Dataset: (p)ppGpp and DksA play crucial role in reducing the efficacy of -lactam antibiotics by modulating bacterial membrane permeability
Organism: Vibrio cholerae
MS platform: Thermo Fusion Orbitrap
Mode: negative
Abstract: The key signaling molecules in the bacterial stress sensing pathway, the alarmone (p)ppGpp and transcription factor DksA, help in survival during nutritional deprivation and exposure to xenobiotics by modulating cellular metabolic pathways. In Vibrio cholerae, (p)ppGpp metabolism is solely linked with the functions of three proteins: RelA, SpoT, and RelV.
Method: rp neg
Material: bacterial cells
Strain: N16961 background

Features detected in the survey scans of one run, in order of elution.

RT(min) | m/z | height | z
4.24 | 354.1057 | 2.7e4 | -
4.24 | 599.6471 | 1.9e4 | -
4.24 | 216.8771 | 1.2e4 | -
4.24 | 135.9018 | 1.0e4 | -
4.24 | 136.9096 | 9.0e3 | -
4.24 | 90.7728 | 8.4e3 | -
4.24 | 91.2350 | 8.1e3 | -
4.24 | 417.1014 | 6.7e3 | -
4.24 | 161.8497 | 6.6e3 | -
4.24 | 149.0242 | 5.9e3 | -
4.24 | 462.8787 | 5.7e3 | -
4.24 | 269.8452 | 5.6e3 | -
4.24 | 174.8287 | 5.3e3 | -
4.24 | 388.8914 | 5.2e3 | -
4.24 | 119.9074 | 4.9e3 | -
4.24 | 216.8802 | 4.8e3 | -
4.24 | 248.8872 | 4.3e3 | -
4.24 | 463.8961 | 3.7e3 | -
4.24 | 88.0120 | 3.4e3 | -
4.27 | 117.0191 | 3.4e4 | -
4.27 | 442.0527 | 2.0e4 | -
4.27 | 146.9233 | 1.9e4 | -
4.27 | 615.1120 | 1.4e4 | -
4.27 | 400.1113 | 8.9e3 | -
4.27 | 422.0933 | 5.8e3 | -
4.27 | 101.9408 | 5.3e3 | -
4.27 | 320.9038 | 5.0e3 | -
4.27 | 370.8865 | 4.8e3 | -
4.27 | 238.9372 | 4.5e3 | -
4.27 | 201.1133 | 4.3e3 | -
4.30 | 191.8551 | 1.1e4 | -
4.30 | 343.1990 | 7.0e3 | -
4.30 | 373.1731 | 6.4e3 | -
4.30 | 492.8058 | 3.4e3 | -
4.33 | 214.8800 | 3.7e4 | -
4.33 | 633.1104 | 2.9e4 | 2
4.33 | 283.0373 | 2.7e4 | -
4.33 | 259.8163 | 2.4e4 | -
4.33 | 628.6367 | 2.3e4 | 2
4.33 | 614.6389 | 2.2e4 | -
4.33 | 197.8079 | 2.1e4 | -
4.33 | 190.0179 | 1.7e4 | -
4.33 | 195.8108 | 1.5e4 | -
4.33 | 607.6426 | 1.5e4 | -
4.33 | 317.8306 | 1.5e4 | -
4.33 | 91.0115 | 1.2e4 | -
4.33 | 621.6240 | 7.7e3 | -
4.33 | 159.8785 | 6.6e3 | -
4.33 | 112.0402 | 5.5e3 | -
4.33 | 177.0404 | 4.9e3 | -
4.33 | 141.0191 | 3.9e3 | -
4.33 | 156.0301 | 3.7e3 | -
4.36 | 148.9389 | 3.2e3 | -
4.36 | 130.9575 | 2.6e3 | -
4.39 | 419.0158 | 3.7e4 | -
4.39 | 332.0521 | 3.6e4 | -
4.39 | 312.0673 | 2.6e4 | -
4.39 | 468.5084 | 7.0e3 | -
4.39 | 594.6557 | 6.7e3 | 2
4.39 | 248.9220 | 5.9e3 | -
4.39 | 73.0293 | 5.5e3 | -
4.39 | 258.8191 | 4.8e3 | -
4.42 | 607.6698 | 1.4e4 | -
4.42 | 173.0455 | 4.3e3 | -
4.45 | 164.0716 | 3.6e4 | -
4.45 | 308.9943 | 3.6e4 | -
4.45 | 232.0592 | 3.5e4 | -
4.45 | 91.0135 | 1.8e4 | -
4.45 | 213.1245 | 4.3e3 | -
4.48 | 125.0355 | 2.2e4 | -
4.48 | 584.1741 | 2.1e4 | 2
4.48 | 165.0321 | 1.9e4 | -
4.48 | 346.1622 | 1.9e4 | -
4.48 | 274.1413 | 1.4e4 | -
4.48 | 164.9569 | 1.1e4 | -
4.48 | 263.0498 | 7.7e3 | -
4.48 | 610.6297 | 6.6e3 | -
4.48 | 155.0349 | 5.6e3 | -
4.48 | 297.9008 | 4.7e3 | -
4.51 | 275.9188 | 6.7e3 | -
4.51 | 191.9310 | 4.8e3 | -
4.51 | 145.9416 | 4.2e3 | -
4.51 | 131.9442 | 3.2e3 | -
4.54 | 330.1673 | 2.2e4 | -
4.54 | 91.0143 | 1.6e4 | -
4.54 | 760.2551 | 1.5e4 | -
4.54 | 470.5634 | 1.4e4 | -
4.54 | 150.9828 | 1.3e4 | -
4.54 | 136.8629 | 1.0e4 | -
4.54 | 210.9497 | 9.1e3 | -
4.54 | 444.4676 | 7.4e3 | -
4.54 | 208.9353 | 5.7e3 | -
4.54 | 416.8470 | 5.3e3 | -
4.54 | 365.8837 | 4.4e3 | -
4.54 | 102.9333 | 3.8e3 | -
4.57 | 131.0348 | 2.7e4 | -
4.57 | 409.0064 | 2.0e4 | -
4.57 | 663.2274 | 1.3e4 | -
4.57 | 532.1066 | 8.1e3 | -
4.57 | 224.9089 | 6.0e3 | -
4.57 | 819.0202 | 5.6e3 | -
4.57 | 354.1649 | 5.1e3 | -
4.57 | 456.8616 | 4.1e3 | -
4.57 | 85.0293 | 4.1e3 | -
4.59 | 461.2256 | 3.7e4 | -
4.59 | 191.9462 | 3.1e4 | -
4.59 | 383.0524 | 1.1e4 | 2
4.59 | 179.0349 | 6.2e3 | -
4.59 | 241.8992 | 4.8e3 | -
4.59 | 507.8760 | 4.1e3 | -
4.59 | 257.9549 | 3.6e3 | -
4.62 | 439.8886 | 8.3e3 | -
4.62 | 392.8685 | 5.0e3 | -
4.62 | 179.9811 | 4.6e3 | -
4.62 | 216.8802 | 3.4e3 | -
4.62 | 233.8612 | 3.1e3 | -
4.65 | 545.1504 | 2.6e4 | -
4.65 | 288.1567 | 1.0e4 | -
4.65 | 114.9897 | 8.1e3 | -
4.65 | 315.1676 | 7.8e3 | -
4.65 | 184.9159 | 5.5e3 | -
4.65 | 237.9078 | 5.2e3 | -
4.65 | 169.0506 | 3.9e3 | -
4.65 | 262.9119 | 3.8e3 | -
4.65 | 222.9497 | 3.8e3 | -
4.65 | 235.9088 | 3.4e3 | -
4.65 | 163.8468 | 3.0e3 | -
4.65 | 168.9489 | 2.5e3 | -
4.68 | 244.1304 | 1.8e4 | -
4.68 | 91.0142 | 1.6e4 | -
4.68 | 375.8781 | 1.3e4 | -
4.68 | 197.8898 | 1.3e4 | -
4.68 | 602.6718 | 1.2e4 | -
4.68 | 388.8914 | 5.6e3 | -
4.68 | 223.8396 | 5.4e3 | -
4.68 | 403.8787 | 5.0e3 | -
4.68 | 191.9313 | 4.5e3 | -
4.68 | 263.9556 | 4.1e3 | -
4.68 | 242.8876 | 4.0e3 | -
4.71 | 231.1352 | 2.6e4 | -
4.71 | 136.8630 | 9.4e3 | -
4.71 | 73.0293 | 4.7e3 | -
4.71 | 199.0976 | 4.1e3 | -
4.71 | 617.2251 | 3.5e3 | -
4.74 | 128.9594 | 2.6e4 | -
4.74 | 104.9537 | 2.0e4 | -
4.74 | 330.1673 | 1.3e4 | -
4.74 | 232.9319 | 8.9e3 | -
4.74 | 209.9491 | 7.6e3 | -
4.74 | 323.9004 | 4.6e3 | -
4.74 | 285.0005 | 4.0e3 | -
4.74 | 633.1103 | 3.7e3 | -
4.74 | 220.1469 | 3.4e3 | -
4.74 | 90.7736 | 3.2e3 | -
4.74 | 161.8498 | 3.2e3 | -
4.74 | 180.0335 | 3.1e3 | -
4.77 | 82.9717 | 3.4e4 | -
4.77 | 100.9334 | 2.6e4 | -
4.77 | 170.8708 | 1.7e4 | -
4.77 | 307.8907 | 1.3e4 | -
4.77 | 327.1176 | 9.4e3 | -
4.77 | 442.8943 | 4.9e3 | -
4.77 | 418.9159 | 4.7e3 | -
4.77 | 460.8560 | 4.6e3 | -
4.77 | 270.9710 | 4.2e3 | -
4.77 | 167.8366 | 3.9e3 | -
4.77 | 365.8890 | 3.5e3 | -
4.77 | 401.8526 | 3.5e3 | -
4.80 | 535.0848 | 2.1e4 | 2
4.80 | 561.5405 | 8.2e3 | -
4.80 | 514.8935 | 6.5e3 | -
4.80 | 122.8940 | 4.7e3 | -
4.80 | 379.9313 | 4.2e3 | -
4.80 | 282.9411 | 3.9e3 | -
4.80 | 256.8221 | 3.9e3 | -
4.80 | 233.9470 | 3.4e3 | -
4.83 | 201.1245 | 2.6e4 | -
4.83 | 187.9418 | 1.6e4 | -
4.83 | 226.9093 | 5.8e3 | -
4.83 | 308.9163 | 4.3e3 | -
4.83 | 250.1451 | 3.2e3 | -
4.83 | 148.9389 | 2.4e3 | -
4.86 | 302.1723 | 1.2e4 | -
4.86 | 208.9365 | 7.3e3 | -
4.86 | 163.9287 | 6.0e3 | -
4.86 | 320.9038 | 4.0e3 | -
4.86 | 306.9243 | 3.4e3 | -
4.86 | 598.8544 | 3.2e3 | -
4.86 | 166.8331 | 3.1e3 | -
4.89 | 332.1830 | 1.1e4 | -
4.89 | 118.9924 | 5.6e3 | -
4.89 | 325.9013 | 4.9e3 | -
4.89 | 263.8558 | 3.4e3 | -
4.92 | 96.9599 | 3.5e4 | -
4.92 | 134.0471 | 3.3e4 | -
4.92 | 325.8623 | 1.5e4 | -
4.92 | 253.8270 | 4.1e3 | -
4.92 | 232.9351 | 4.0e3 | -
4.92 | 110.9756 | 3.3e3 | -
4.95 | 164.8361 | 3.4e4 | -
